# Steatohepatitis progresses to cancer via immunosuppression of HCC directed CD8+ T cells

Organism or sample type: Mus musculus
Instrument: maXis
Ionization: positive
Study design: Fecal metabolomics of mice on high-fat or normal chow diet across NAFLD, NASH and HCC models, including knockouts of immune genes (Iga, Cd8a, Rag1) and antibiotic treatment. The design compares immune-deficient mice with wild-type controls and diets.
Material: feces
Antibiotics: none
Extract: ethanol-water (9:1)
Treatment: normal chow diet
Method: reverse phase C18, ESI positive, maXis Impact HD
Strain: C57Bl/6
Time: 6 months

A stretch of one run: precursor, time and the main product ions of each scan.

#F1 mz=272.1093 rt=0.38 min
**15-100%** 272.1124	137.0424
**0-15%** 114.0660	124.0373	182.0845	147.0267	167.9777	84.0804	194.0497	252.2527	123.0506	134.0353	231.0484	168.8135	177.0959	220.0704	261.0133	270.1690

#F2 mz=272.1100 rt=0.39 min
**15-100%** 272.1132	114.0628	165.0624	220.0420	137.0517	140.0853	209.0893	241.9888	158.9852
**0-15%** 198.9962	263.0312	149.0292	155.1148	96.0772	110.0679	193.0577	252.1486	135.0942

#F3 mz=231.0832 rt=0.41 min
**15-100%** 231.0823
**0-15%** 132.0979	187.0601	115.0725	213.0804	219.0597	137.0592	86.0964	125.0206	182.0820	168.1041	207.1486	132.9621	144.9508	162.0599	212.0049	214.0573	113.0842

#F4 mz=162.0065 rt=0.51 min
**15-100%** 97.0228	117.9794	145.0483	147.0283	157.0368	98.9769	160.1565	116.9964	144.0652	150.9639	133.0271	116.9856	129.0377

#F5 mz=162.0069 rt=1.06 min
**15-100%** 116.0503	84.9596	77.0396	98.9750	138.0366	145.0041	129.0553	134.9774	144.0229	150.0116	149.0602	121.0522	102.9671	113.9625	120.0701	116.9841	144.9431	150.9794

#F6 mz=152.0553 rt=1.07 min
**15-100%** 152.0534
**0-15%** 86.0970	135.0221

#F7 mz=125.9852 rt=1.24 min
**15-100%** 84.9606
**0-15%** 124.0428	102.9734	78.9976	108.9831	109.0954

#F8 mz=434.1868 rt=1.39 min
**15-100%** 434.1835	201.0657
**0-15%** 418.2103	173.9821	223.1742	127.0911	130.0856	236.0577	416.1750	262.1266	309.1493	264.1215	273.0195	81.0341	302.1251	323.1559	151.0376	244.1149

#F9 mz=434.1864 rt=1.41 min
**15-100%** 434.1900	335.1541	392.1707
**0-15%** 416.1761	244.9508	289.1255	323.1596	432.1485	311.1542	387.2403	239.1909	363.0397	272.1443	180.9901	284.1113	337.2006	296.0465	313.2094

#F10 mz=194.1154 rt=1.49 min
**15-100%** 194.1138	135.0433
**0-15%** 104.9056	176.9903	86.0955	122.0611	170.9554	100.0786	157.1132	177.0744	84.1026	148.9191	74.9520	164.9726	154.9871	148.9760	152.9948	186.9585

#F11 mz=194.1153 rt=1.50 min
**15-100%** 194.1142	135.0433	171.9897
**0-15%** 148.9916	152.0528	190.0420	146.0705	85.0645	137.0442	164.9841	152.9977	149.0435	150.0870	133.0085	171.0392	176.9270	177.0001	166.0684

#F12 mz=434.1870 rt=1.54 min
**15-100%** 434.1854
**0-15%** 201.0700	169.0977	392.1809	323.1527	127.0853	272.1120	306.1289	240.1714	350.2197	183.1128	314.1471	374.1743	417.1541	138.1013	212.1083	406.1818	227.1590

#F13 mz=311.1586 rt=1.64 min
**15-100%** 311.1603	213.1270	120.0533	166.0623	309.1551	263.0465	184.0935
**0-15%** 224.0185	268.1345	287.1222	309.0885	110.1036	182.0966	147.0424	167.0613	212.1023	245.1423	249.0857

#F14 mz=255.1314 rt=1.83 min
**15-100%** 160.0750	175.1204	148.1112	198.1059	237.1257	114.0648	149.1108	237.0675	248.0986	84.0486	196.1024	120.0799	196.1173	238.1250	86.0979	98.0298	154.0686	129.0596

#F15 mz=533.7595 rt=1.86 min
**15-100%** 188.0867	170.0785	187.1437	289.1361	533.7637	205.0933	128.0694	516.2021	532.1903	285.1082	382.1111	531.2634	531.2402	129.0579	177.0561	190.1037	221.0692	301.9086

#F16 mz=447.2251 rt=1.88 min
**15-100%** 170.0800	188.0896	128.0697	146.0812	289.1387	110.0624	173.0885	205.0946	333.1795	111.0423	179.0829
**0-15%** 231.0851	350.1504	385.1794	445.1811	189.1003	201.0631	267.0885

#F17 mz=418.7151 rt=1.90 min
**15-100%** 128.0697	417.1861	416.1908	170.0759	111.0443	175.1193	372.1049	188.0892	221.0867	273.1038	102.0557	285.0866	308.1063	146.0785	213.0956	403.9486	342.1628	257.1064

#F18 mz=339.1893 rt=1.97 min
**15-100%** 118.0848	267.1548	159.1092	179.0858	130.0675	248.1171	278.1469	320.1804	337.1532	195.0712	319.1479	319.1231	222.0800	330.1743	290.1420	119.0491	129.1005	267.0883

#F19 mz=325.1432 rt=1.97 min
**15-100%** 325.1432	166.0619	120.0577	130.0884	323.1180	154.0497	135.0937	323.1582	167.0560	314.8308	309.0999
**0-15%** 165.0636	277.1736	310.1516	212.0896	217.9956	282.9199	84.0738

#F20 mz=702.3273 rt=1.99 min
**15-100%** 702.3289	170.0787	188.0898	289.1381	374.1921	128.0693
**0-15%** 195.0746	267.0887	342.1673	190.0450	245.1451	135.0511	294.1866	146.0832	161.0788	699.2073	365.1019	467.6638

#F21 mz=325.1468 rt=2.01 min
**15-100%** 325.1471	323.1400	166.0531	280.0001	130.0857	307.1288	84.0811	306.1420	190.0880	165.1011	233.0345	211.1414	243.1359	95.0604	140.0684	251.1779	253.1167	264.0067

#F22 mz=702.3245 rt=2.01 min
**15-100%** 702.3272	170.0792	177.1017	289.1403	153.0652	221.0912	438.2058	692.2211	699.2660	102.0945	242.1257	295.0884	381.2058	414.2155	128.0693	267.1008	307.2316	699.4310

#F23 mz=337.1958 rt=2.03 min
**15-100%** 118.0850	187.1088	206.1169	289.1322	221.0916	257.1099	267.1619	159.1084
**0-15%** 335.1192	119.0893	127.0815	335.1711	320.1577	335.6925	293.1467	234.1492	160.0970	195.0756

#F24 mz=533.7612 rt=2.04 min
**15-100%** 188.0900	128.0682	170.0787	533.7595	440.2181	374.1919	187.1422	110.0617
**0-15%** 289.1364	531.2744	195.0791	181.1004	506.2451	177.0987	342.1593	146.0774	531.2411	129.0725

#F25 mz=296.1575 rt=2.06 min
**15-100%** 120.0799	136.0671	208.0550	114.0671	191.1174	294.1366	86.0972	132.0798	175.1166	136.0879	254.1424	233.1432	207.1200	186.0906	293.1256	166.0822	263.1040	84.0811

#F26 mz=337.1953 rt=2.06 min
**15-100%** 206.1185	335.1459	118.0842	84.0824	267.1576	127.0846	314.6655	128.0719	295.1209	220.1068	327.1550	208.1305	215.1266	151.0945	96.8893	130.0845	237.1283	257.1122

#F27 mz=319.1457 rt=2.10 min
**15-100%** 319.1487	277.1275	211.0852	302.1221	317.1633	159.0903	201.1196	231.0704	317.1158	188.0750	259.1138
**0-15%** 158.0943	310.1683	173.1262	282.1252	285.1078	303.1226	164.0766

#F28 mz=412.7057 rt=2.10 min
**15-100%** 412.7060	219.0745	411.1554	411.1687	118.0862	358.1964	217.1530	287.1098	295.1843	281.0935	396.1595	84.0453	267.0934	170.0557	170.0795	242.1461	213.1191	392.1735

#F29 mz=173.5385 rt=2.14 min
**15-100%** 170.0163	161.0106	147.0166	171.0310	113.9638	148.0357	162.0284	116.0476	131.9740	129.0870	153.0564
**0-15%** 128.0298	115.0755	152.0974	138.9625	155.1045	160.8778	114.0886

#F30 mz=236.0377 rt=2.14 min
**15-100%** 162.0552	236.0346	212.0135	221.0219	144.0452	192.0984	86.0986	213.0244	179.1192	202.0082	218.1101	208.0344
**0-15%** 227.0332	133.0530	200.0652	188.0728	189.1004	207.0818
